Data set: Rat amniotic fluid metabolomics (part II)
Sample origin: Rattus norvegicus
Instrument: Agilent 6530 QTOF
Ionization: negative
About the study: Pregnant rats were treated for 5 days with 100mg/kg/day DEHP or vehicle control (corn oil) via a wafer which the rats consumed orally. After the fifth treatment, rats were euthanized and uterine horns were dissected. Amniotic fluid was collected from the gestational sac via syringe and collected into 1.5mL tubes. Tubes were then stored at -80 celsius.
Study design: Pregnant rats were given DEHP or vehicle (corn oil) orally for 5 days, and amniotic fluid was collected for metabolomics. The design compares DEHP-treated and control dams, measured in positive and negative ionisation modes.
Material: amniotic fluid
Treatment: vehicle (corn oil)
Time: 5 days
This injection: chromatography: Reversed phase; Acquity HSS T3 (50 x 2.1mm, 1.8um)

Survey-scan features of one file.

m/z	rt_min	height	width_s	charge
260.045	1.55	6.0e3	13	-
205.035	1.55	5.3e3	4	-
227.067	1.56	1.2e4	11	1
273.072	1.57	2.2e4	12	1
147.066	1.57	1.7e4	4	-
358.161	1.57	1.3e4	11	1
389.186	1.57	5.6e3	13	1
263.044	1.59	5.9e4	19	1
103.040	1.59	1.1e4	8	1
144.066	1.59	7.4e3	4	-
129.060	1.65	5.5e4	10	-
164.944	1.65	7.3e3	53	-
317.099	1.66	7.9e3	7	-
302.066	1.75	1.5e4	6	-
304.063	1.75	5.2e3	6	-
145.052	1.77	6.9e3	6	-
267.073	1.80	1.2e4	5	1
160.043	1.83	5.8e4	7	1
228.031	1.83	1.1e4	7	1
279.992	1.84	5.7e3	7	1
218.002	1.85	6.7e3	7	-
215.033	1.94	6.3e3	36	1
119.036	1.97	3.0e4	2	1
966.001	2.01	3.7e4	3	1
277.086	2.01	5.2e3	7	-
119.036	2.02	7.1e4	3	1
955.972	2.02	1.6e4	3	1
982.991	2.04	7.0e3	3	1
145.051	2.06	6.5e3	4	-
245.114	2.14	7.1e3	8	-
207.077	2.15	1.4e4	9	1
183.027	2.15	6.4e3	15	-
115.040	2.16	7.0e4	14	-
190.050	2.16	5.7e3	9	-
275.065	2.16	5.0e3	10	1
373.125	2.17	7.0e3	6	1
293.054	2.18	1.0e4	7	1
365.136	2.25	1.1e4	8	1
277.085	2.34	6.6e3	3	1
174.956	2.35	1.3e4	43	1
284.015	2.40	5.7e3	10	-
188.092	2.41	8.6e3	4	-
131.035	2.41	8.1e3	7	1
309.109	2.41	7.6e3	7	1
300.046	2.41	5.9e3	11	1
445.120	2.42	5.7e3	9	-
344.134	2.43	5.8e3	9	1
419.047	2.43	5.2e3	10	-
222.030	2.44	1.4e4	11	-
565.196	2.44	1.0e4	8	-
422.156	2.45	5.8e3	5	1
232.059	2.45	6.0e4	9	1
245.114	2.45	8.9e3	4	-
593.146	2.45	7.8e3	8	1
583.118	2.45	7.6e3	8	-
547.141	2.45	5.8e3	8	-
548.147	2.45	5.6e3	8	1
164.072	2.46	9.4e5	7	1
683.268	2.46	1.0e5	7	1
712.221	2.46	7.2e4	7	1
413.103	2.46	1.6e4	8	1
260.059	2.46	1.3e4	9	-
147.044	2.46	9.2e3	7	-
532.176	2.46	7.3e3	7	1
538.194	2.46	6.4e3	8	1
351.133	2.47	4.5e4	8	1
564.193	2.47	3.1e4	8	-
419.118	2.47	1.1e4	9	1
329.150	2.47	1.0e4	6	1
188.986	2.48	1.2e5	6	1
117.056	2.50	7.2e3	4	1
294.030	2.50	9.5e3	11	-
966.001	2.57	3.2e4	3	1
119.036	2.57	2.0e4	10	1
955.971	2.57	1.0e4	5	1
982.990	2.57	7.5e3	6	1
287.088	2.74	3.1e4	9	1
241.083	2.74	9.8e3	9	1
331.113	2.74	5.5e3	10	1
277.059	2.75	4.5e4	10	1
309.109	2.79	7.6e3	4	1
165.032	2.82	8.9e3	7	1
117.056	2.88	1.0e4	12	-
112.986	2.94	1.8e4	37	-
174.956	2.95	1.4e4	28	-
172.991	2.99	7.6e4	5	1
414.084	3.00	6.3e3	4	1
174.957	3.06	9.0e3	13	-
354.078	3.10	5.9e3	22	-
527.179	3.13	6.1e3	17	-
278.059	3.15	5.8e3	21	-
338.049	3.17	6.8e3	21	-
286.091	3.21	4.1e4	21	1
348.061	3.21	7.9e3	21	-
276.062	3.26	1.6e4	21	-
316.071	3.26	1.1e4	13	-
517.155	3.26	6.1e3	15	1
218.104	3.27	1.4e6	13	1
437.215	3.27	1.1e6	4	1
459.197	3.27	1.7e5	11	1
254.080	3.27	9.5e4	13	1
694.272	3.27	2.2e4	4	1
700.289	3.27	1.8e4	6	1
88.041	3.27	1.2e4	13	-
935.364	3.27	8.5e3	4	1
490.126	3.27	5.0e3	4	1
521.167	3.28	8.1e3	14	1
96.961	3.28	6.1e3	16	-
146.082	3.28	5.0e3	12	1
212.002	3.30	1.3e4	6	1
966.001	3.40	2.3e4	8	1
119.036	3.40	3.0e4	4	1
174.956	3.40	1.5e4	13	-
982.991	3.41	8.3e3	3	1
982.991	3.49	1.4e4	3	1
117.056	3.50	2.6e4	6	1
218.103	3.54	3.0e4	8	1
254.080	3.54	6.0e3	8	-
333.041	3.55	6.5e3	10	-
212.002	3.55	8.1e3	7	1
299.070	3.55	6.5e3	8	1
433.146	3.56	5.3e3	6	1
203.083	3.57	3.5e5	6	1
407.172	3.57	8.2e4	5	1
429.155	3.57	4.1e4	6	1
261.041	3.57	1.7e4	7	1
239.060	3.57	1.5e4	6	-
241.055	3.57	1.1e4	5	1
411.163	3.57	1.0e4	5	1
491.123	3.57	6.0e3	7	1
651.204	3.57	5.5e3	5	1
655.225	3.57	5.5e3	5	1
202.108	3.58	5.4e4	7	-
271.070	3.59	2.7e4	9	-
238.085	3.59	1.1e4	7	-
273.064	3.59	9.8e3	9	-
382.100	3.64	5.4e3	4	-
181.050	3.80	2.2e4	5	1
203.002	3.81	9.0e3	4	1
254.081	3.86	6.3e4	6	1
218.104	3.86	5.7e4	5	1
264.109	3.86	9.1e3	5	1
982.989	3.93	8.3e3	2	-
982.991	4.01	1.4e4	2	1
119.036	4.09	6.6e4	3	1
982.992	4.09	2.6e4	3	1
955.972	4.10	1.1e4	6	1
187.014	4.29	7.6e3	7	1
259.129	4.29	5.4e3	12	-
197.043	4.30	1.8e4	7	1
129.056	4.31	1.6e5	7	1
281.102	4.31	7.3e3	5	1
982.990	4.35	5.7e3	2	1
153.019	4.39	8.7e3	7	1
332.059	4.46	1.6e4	5	1
342.088	4.47	5.6e3	5	-
259.130	4.57	2.2e4	12	1
129.056	4.71	3.4e5	6	1
197.043	4.71	2.7e4	11	1
281.101	4.71	2.1e4	5	1
259.013	4.71	7.5e3	11	1
187.014	4.71	1.1e4	12	1
178.051	4.78	6.9e3	7	1
232.118	4.99	9.5e3	7	1
293.114	5.03	1.7e4	11	1
194.996	5.27	1.1e4	9	-
297.064	5.28	1.9e4	7	1
137.037	5.29	2.8e4	6	1
205.025	5.29	2.2e4	8	1
266.995	5.30	6.4e3	7	1
187.007	5.37	7.8e3	5	1
131.071	5.48	5.6e3	6	1
212.979	5.51	7.7e4	7	1
168.989	5.51	5.4e4	7	1
411.127	5.65	8.8e3	5	1
131.071	6.13	1.2e4	8	1
243.081	6.26	2.5e4	5	1
361.129	6.36	1.3e4	6	1
131.071	6.37	1.4e4	8	1
249.088	6.45	8.6e3	6	1
345.134	6.60	1.7e4	7	1
112.986	6.71	2.1e4	292	-
165.055	7.03	8.3e3	7	1
172.097	7.16	7.0e3	6	1
345.135	7.41	6.0e4	5	1
413.121	7.41	6.6e3	5	1
165.033	7.47	5.1e3	8	-
174.956	7.53	1.9e4	292	-
145.042	7.63	8.0e3	5	1
206.082	7.70	9.6e3	5	-
242.943	7.80	5.5e3	191	-
269.010	8.14	5.2e3	22	1
201.023	8.15	1.1e5	22	1
137.024	8.17	1.5e4	11	1
201.109	8.21	1.1e4	3	-
202.108	8.22	6.4e3	7	1
173.081	8.27	5.1e3	6	1
119.036	8.30	4.5e4	2	1
781.242	8.47	7.7e3	9	-
475.092	8.48	1.3e4	9	1
